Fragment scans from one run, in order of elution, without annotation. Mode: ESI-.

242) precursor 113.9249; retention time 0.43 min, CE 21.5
68.0124;1.2
68.9942;14.1
69.9975;13.0
97.9298;9.5
113.9249;100.0

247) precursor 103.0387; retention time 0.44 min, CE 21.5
57.0330;35.4
99.9241;14.5
100.9244;100.0
103.0386;36.9

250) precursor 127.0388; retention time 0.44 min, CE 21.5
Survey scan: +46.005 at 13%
55.9137;52.1
71.0011;48.2
83.0488;98.0
127.0389;100.0

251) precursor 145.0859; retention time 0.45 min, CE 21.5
83.0487;2.1
99.0796;1.1
99.9245;8.3
100.9322;72.3
101.0595;3.0
101.9323;7.9
115.9194;100.0
116.9194;10.6
116.9273;5.3
145.0862;1.6

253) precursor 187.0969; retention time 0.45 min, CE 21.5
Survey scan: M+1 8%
58.9311;1.8
97.9299;2.4
99.9240;4.9
113.9250;7.4
116.9274;3.5
125.0959;54.9
126.0995;3.1
143.1072;2.2
143.8981;2.9
158.8922;5.6
159.8922;6.1
169.0860;2.0
187.0969;100.0

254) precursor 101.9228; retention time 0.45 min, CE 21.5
59.0127;1.1
59.0356;1.0
99.9244;100.0
101.9226;30.5

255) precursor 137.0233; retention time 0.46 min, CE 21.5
93.0331;83.6
93.0850;16.2
137.0236;100.0

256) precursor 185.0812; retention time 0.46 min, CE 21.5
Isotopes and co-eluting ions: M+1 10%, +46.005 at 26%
99.9241;14.5
123.0804;23.9
125.0954;21.7
140.8990;31.7
141.0910;100.0
156.8937;60.1
185.0810;79.0

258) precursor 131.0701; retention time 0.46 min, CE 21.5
51.9096;6.4
85.0642;18.0
87.0437;43.8
99.9244;100.0
103.8880;7.2
113.9250;99.2
131.0703;31.9

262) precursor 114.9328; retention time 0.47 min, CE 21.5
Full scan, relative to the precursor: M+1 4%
68.9942;8.9
97.9298;7.8
99.9244;75.1
114.9328;100.0

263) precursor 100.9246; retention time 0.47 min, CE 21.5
99.9244;42.3
100.9246;55.5
100.9322;100.0
100.9614;0.6
101.0232;1.0

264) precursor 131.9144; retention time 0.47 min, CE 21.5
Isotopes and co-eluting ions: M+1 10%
99.9245;14.4
100.9322;7.5
115.9194;100.0

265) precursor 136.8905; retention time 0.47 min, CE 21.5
70.9566;3.7
70.9608;3.3
93.0331;8.7
119.9483;1.4
136.8905;100.0

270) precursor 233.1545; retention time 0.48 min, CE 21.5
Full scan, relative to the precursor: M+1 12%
83.0488;1.9
125.1025;1.1
188.9420;1.7
233.1543;100.0

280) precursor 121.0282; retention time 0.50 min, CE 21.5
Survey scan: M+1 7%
60.1804;2.9
71.0754;19.5
121.0282;100.0

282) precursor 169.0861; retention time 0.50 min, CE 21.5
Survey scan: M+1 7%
70.9000;28.1
71.0486;9.6
97.0639;6.0
125.0594;9.8
125.0958;100.0
134.8933;22.5
169.0860;38.9

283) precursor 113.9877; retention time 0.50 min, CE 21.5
53.9322;5.9
68.9943;100.0
69.9976;79.1
97.9300;63.5
113.9872;9.3

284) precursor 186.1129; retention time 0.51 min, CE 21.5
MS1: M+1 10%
53.9353;3.5
99.9244;3.5
117.0519;3.3
125.0958;53.2
127.8887;3.3
142.8972;6.1
144.9669;3.4
158.8921;9.6
186.1128;100.0

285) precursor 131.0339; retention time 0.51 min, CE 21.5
65.9704;8.2
73.0976;7.3
85.0645;14.1
87.0436;47.0
98.9378;12.7
99.9243;55.9
113.9249;100.0
131.0336;18.0

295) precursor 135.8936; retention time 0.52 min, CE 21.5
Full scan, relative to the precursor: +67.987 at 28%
70.0946;47.0
76.9119;4.8
99.9246;11.9
114.9530;4.9
135.8936;100.0

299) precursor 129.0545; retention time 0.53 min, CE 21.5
75.1021;22.7
84.9835;96.6
85.0278;45.3
99.9243;100.0
102.9117;20.6
109.0246;21.3
129.0541;45.1

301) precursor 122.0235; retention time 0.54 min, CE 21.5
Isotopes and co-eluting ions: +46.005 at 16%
58.9843;10.5
71.1000;10.4
71.8861;10.1
94.0284;37.8
122.0234;100.0

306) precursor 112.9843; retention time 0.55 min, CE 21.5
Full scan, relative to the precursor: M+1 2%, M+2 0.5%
68.9943;100.0
70.5851;1.9
112.9842;9.5

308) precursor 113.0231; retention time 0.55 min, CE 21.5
68.9943;100.0

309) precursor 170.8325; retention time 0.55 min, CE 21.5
61.8878;3.4
109.0648;4.4
127.0753;38.9
127.1116;4.3
134.8940;7.1
136.8903;6.1
142.9857;4.1
170.8322;100.0

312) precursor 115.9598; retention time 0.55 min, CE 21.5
99.9243;100.0
115.9616;5.0

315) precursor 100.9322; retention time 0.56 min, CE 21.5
84.9298;0.6
100.9322;100.0

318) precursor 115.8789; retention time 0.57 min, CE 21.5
99.9244;100.0
115.8778;5.3

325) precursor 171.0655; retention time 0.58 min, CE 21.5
71.0663;8.8
97.9297;12.5
115.9195;11.8
127.0752;100.0
134.8935;13.7
171.0654;45.1

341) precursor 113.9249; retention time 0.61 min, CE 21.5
52.0615;1.3
68.9943;17.4
69.9976;14.2
97.9298;12.5
108.0618;1.2
113.9249;100.0

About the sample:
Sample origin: Solanum lycopersicum
Mass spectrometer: Thermo Q Exactive Plus Orbitrap
Preparation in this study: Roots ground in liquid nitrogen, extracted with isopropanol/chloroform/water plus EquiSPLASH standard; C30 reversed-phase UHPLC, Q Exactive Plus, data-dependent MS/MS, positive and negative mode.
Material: roots
Strain: Moneymaker
Treatment: hypoxia (48 h waterlogging)
Extract: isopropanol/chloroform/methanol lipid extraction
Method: C30 reversed phase, negative mode
Dataset: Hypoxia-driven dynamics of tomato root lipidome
